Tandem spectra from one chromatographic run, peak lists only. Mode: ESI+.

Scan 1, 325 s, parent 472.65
  155.19|15
  173.54|27
  331.41|14
  359.47|25
  373.50|30
  377.50|26
  391.49|20
  391.53|39
  401.52|29
  405.52|25
  409.55|31
  419.51|19
  419.55|68
  419.58|36
  437.54|44
  437.58|100
  437.61|34
  438.58|31
  455.61|44
  455.70|12
  472.67|37
  472.71|13

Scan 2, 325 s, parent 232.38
  69.14|34
  87.13|7
  96.18|10
  97.16|5
  114.20|100
  129.22|20
  146.26|48
  200.33|14
  214.36|26
  232.36|5
  232.38|21
  232.40|7

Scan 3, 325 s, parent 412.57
  173.54|27
  271.37|28
  285.39|27
  317.42|33
  331.45|49
  349.47|61
  359.47|47
  359.51|30
  377.46|22
  377.50|91
  377.53|47
  394.54|36
  395.53|100
  395.56|31
  412.57|82
  412.61|73
  412.64|42

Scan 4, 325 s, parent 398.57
  139.18|20
  243.31|19
  303.39|39
  303.42|42
  317.42|43
  317.45|45
  331.41|23
  335.44|53
  345.44|34
  345.48|68
  363.47|100
  363.50|92
  366.48|48
  380.51|53
  381.50|94
  381.53|90
  398.54|80
  398.57|98
  398.61|53

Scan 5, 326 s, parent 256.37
  55.07|8
  166.25|30
  170.24|100
  173.54|26
  178.26|28
  182.30|37
  196.29|79
  224.31|69
  225.30|19
  238.34|22
  239.33|37
  256.36|60
  256.37|20
  256.39|93
  256.41|24
  256.42|65
  256.44|70

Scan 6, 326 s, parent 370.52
  73.10|34
  89.15|31
  114.20|68
  133.22|29
  146.26|34
  173.54|39
  227.40|36
  242.41|97
  259.46|77
  277.34|15
  291.41|44
  309.44|39
  319.43|47
  323.40|16
  337.43|36
  337.46|100
  355.45|37
  355.49|72
  355.61|34

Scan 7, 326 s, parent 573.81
  84.13|23
  144.21|100
  150.20|28
  170.29|15
  173.54|43
  182.26|69
  210.28|27
  227.33|33
  255.35|18
  269.38|38
  353.49|12
  481.67|20
  513.73|53
  514.73|24
  521.64|14
  521.68|16
  539.67|18
  539.71|13
  541.75|41
  542.75|19
  573.74|11
  573.82|22

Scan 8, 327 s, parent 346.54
  119.20|4
  135.18|2
  177.23|2
  205.29|4
  223.32|4
  233.31|4
  247.34|4
  251.34|5
  265.37|7
  283.40|5
  293.39|6
  311.42|9
  315.45|4
  329.45|5
  346.47|4
  346.51|20
  346.54|100
  346.58|31

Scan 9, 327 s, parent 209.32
  81.11|20
  85.04|24
  95.14|99
  103.07|6
  107.19|5
  109.17|8
  111.15|6
  121.22|6
  127.20|6
  135.21|5
  149.24|13
  149.26|12
  151.23|100
  173.54|7
  191.30|7
  209.29|7
  209.30|6
  209.32|10
  209.34|8

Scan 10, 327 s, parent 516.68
  87.13|18
  89.15|41
  99.14|27
  111.15|24
  133.22|48
  155.22|19
  417.57|20
  421.53|19
  435.56|21
  449.55|21
  453.59|22
  463.58|36
  463.62|41
  463.66|20
  464.62|18
  481.61|39
  481.65|39
  482.65|18
  499.67|16
  499.77|100
  516.71|39
  516.75|49

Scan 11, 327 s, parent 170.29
  55.07|15
  55.11|100
  57.13|23
  67.12|22
  69.10|8
  79.13|39
  81.15|18
  83.17|60
  93.16|13
  97.20|59
  107.19|56
  124.24|38
  125.22|53
  135.21|23
  142.26|25
  152.26|15
  153.24|13
  170.29|59

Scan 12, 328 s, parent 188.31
  55.07|4
  55.11|34
  67.12|10
  79.13|15
  81.15|7
  83.17|25
  97.20|34
  107.19|36
  114.20|65
  124.24|14
  125.22|33
  135.21|23
  142.26|20
  152.26|8
  153.24|22
  161.23|11
  170.29|100

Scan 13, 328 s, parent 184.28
  67.12|4
  82.15|8
  96.18|6
  110.17|17
  124.20|100
  125.18|10
  138.23|14
  138.26|6
  142.23|9
  152.22|7
  166.25|10
  166.29|52
  184.28|32
  184.29|15
  184.32|77
  184.35|5

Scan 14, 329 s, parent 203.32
  55.11|2
  57.04|1
  76.10|1
  121.16|6
  136.10|1
  146.23|16
  153.15|1
  157.26|2
  159.25|3
  160.26|4
  161.23|2
  162.26|3
  173.54|3
  173.55|4
  175.30|10
  188.28|11
  203.28|4
  203.32|100
  203.34|4
  203.36|3
  203.36|3

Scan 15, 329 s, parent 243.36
  69.10|5
  70.13|17
  95.18|61
  97.16|16
  105.17|14
  109.17|27
  119.20|24
  123.17|7
  123.20|100
  137.20|13
  137.23|19
  146.84|5
  147.23|17
  155.26|13
  165.22|21
  165.25|26
  169.22|13
  169.25|27
  193.24|12
  197.31|25
  211.27|10
  243.35|16

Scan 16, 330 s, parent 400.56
  170.25|77
  259.35|23
  273.38|26
  301.41|21
  305.40|31
  319.43|46
  337.46|44
  347.46|50
  347.49|31
  351.46|24
  365.45|15
  365.48|100
  365.52|42
  366.49|23
  383.51|63
  400.56|25
  400.61|43

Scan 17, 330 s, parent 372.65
  89.15|29
  114.20|7
  117.17|100
  118.18|5
  133.22|23
  161.24|10
  177.29|6
  242.42|9
  259.46|7
  337.46|5
  355.55|26
  356.55|5
  372.59|9
  372.66|28

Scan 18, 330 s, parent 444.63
  331.45|23
  349.47|26
  363.47|27
  363.50|37
  373.50|28
  377.46|11
  377.50|25
  381.50|25
  381.53|25
  391.53|67
  409.52|55
  409.55|100
  410.56|23
  427.55|29
  427.58|48
  444.62|27
  444.65|34
  444.68|57

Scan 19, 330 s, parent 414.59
  89.15|28
  117.17|24
  129.18|34
  303.39|23
  307.42|23
  317.42|25
  321.42|30
  331.41|12
  335.44|38
  335.48|24
  349.44|32
  353.47|56
  363.47|41
  363.50|40
  381.50|100
  381.53|46
  399.52|45

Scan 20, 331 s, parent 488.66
  173.54|49
  375.48|29
  389.51|37
  389.54|29
  393.51|30
  403.54|26
  407.54|57
  417.57|29
  421.53|41
  425.57|35
  435.56|77
  435.60|60
  453.55|14
  453.59|100
  453.62|56
  454.59|26
  471.61|41
  471.65|32
  488.68|45
  488.72|77
  488.77|36

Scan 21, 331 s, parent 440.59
  341.48|31
  344.56|28
  345.44|29
  359.47|42
  359.50|39
  373.46|21
  377.50|51
  387.49|37
  387.53|56
  405.52|100
  405.56|88
  406.55|27
  422.56|35
  423.55|94
  423.59|65
  440.59|86
  440.63|80
  440.66|80

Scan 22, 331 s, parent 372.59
  89.15|32
  117.17|100
  118.17|5
  133.22|24
  161.24|11
  177.29|6
  242.41|4
  337.46|8
  355.49|5
  355.55|24
  356.55|5
  372.59|9
  372.65|13

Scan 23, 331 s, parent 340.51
  88.13|67
  103.14|11
  166.29|11
  175.29|18
  202.32|10
  203.31|25
  208.33|11
  235.37|9
  250.38|10
  266.40|9
  280.43|25
  322.45|10
  322.49|12
  340.48|14
  340.51|100
  340.55|65
  340.59|10

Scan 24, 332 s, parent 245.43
  55.11|9
  72.15|100
  86.18|36
  146.26|53
  245.37|4
  245.43|6

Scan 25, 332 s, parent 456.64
  343.42|10
  343.46|26
  357.49|28
  361.49|22
  375.48|23
  375.52|42
  385.51|20
  389.47|10
  389.51|22
  393.54|31
  403.54|52
  403.57|23
  421.53|47
  421.57|100
  422.57|24
  439.56|28
  439.60|65
  456.64|37
  456.67|27

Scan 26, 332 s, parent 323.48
  84.13|14
  116.19|23
  120.20|95
  144.21|31
  158.24|7
  159.22|7
  176.27|100
  246.32|9
  263.40|8
  274.34|5
  291.42|9
  292.37|11
  306.40|10
  306.44|8
  323.48|36
  323.52|27
  323.56|6

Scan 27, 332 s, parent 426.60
  327.45|22
  331.41|13
  331.45|24
  345.48|46
  359.43|12
  363.50|33
  373.46|12
  373.50|48
  391.49|31
  391.53|100
  391.56|24
  408.54|25
  408.57|24
  409.52|26
  409.56|95
  410.55|33
  426.56|33
  426.60|73
  426.64|81
  426.67|25

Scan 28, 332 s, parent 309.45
  84.13|18
  86.18|36
  120.20|100
  121.18|11
  136.21|16
  179.25|16
  180.28|69
  186.28|9
  196.29|42
  232.33|10
  277.39|11
  277.43|12
  292.41|21
  309.45|29
  309.49|44
  309.53|17

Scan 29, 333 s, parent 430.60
  173.54|30
  319.40|20
  319.43|30
  333.46|37
  337.46|34
  347.46|35
  351.45|39
  351.49|44
  361.49|32
  365.45|24
  365.48|30
  369.48|28
  379.48|36
  379.51|78
  397.51|65
  397.54|100
  415.53|27
  415.57|36

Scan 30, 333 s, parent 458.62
  345.44|29
  363.47|36
  373.46|14
  377.50|38
  377.53|24
  387.53|28
  391.49|30
  395.53|40
  405.52|51
  405.56|50
  409.52|32
  423.55|100
  423.58|73
  424.55|25
  441.58|56
  441.61|35
  458.65|39
  458.68|18
  458.71|27

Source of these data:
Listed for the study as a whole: Synechococcus, environmental samples
MS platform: Orbitrap ID-X
Study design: Interlaboratory comparison of LC-MS analysis of marine dissolved organic matter and algal extracts. Samples include algal extracts (A), a mixture (M), and dilutions/mixtures thereof, with blanks and QC mixes measured in triplicate in positive mode.
Material: marine dissolved organic matter
Extract: PPL solid-phase extraction
Method: Orbitrap ID-X, positive mode, MS2
Project: DOM Interlab-LCMS 2021 - lab13
MassIVE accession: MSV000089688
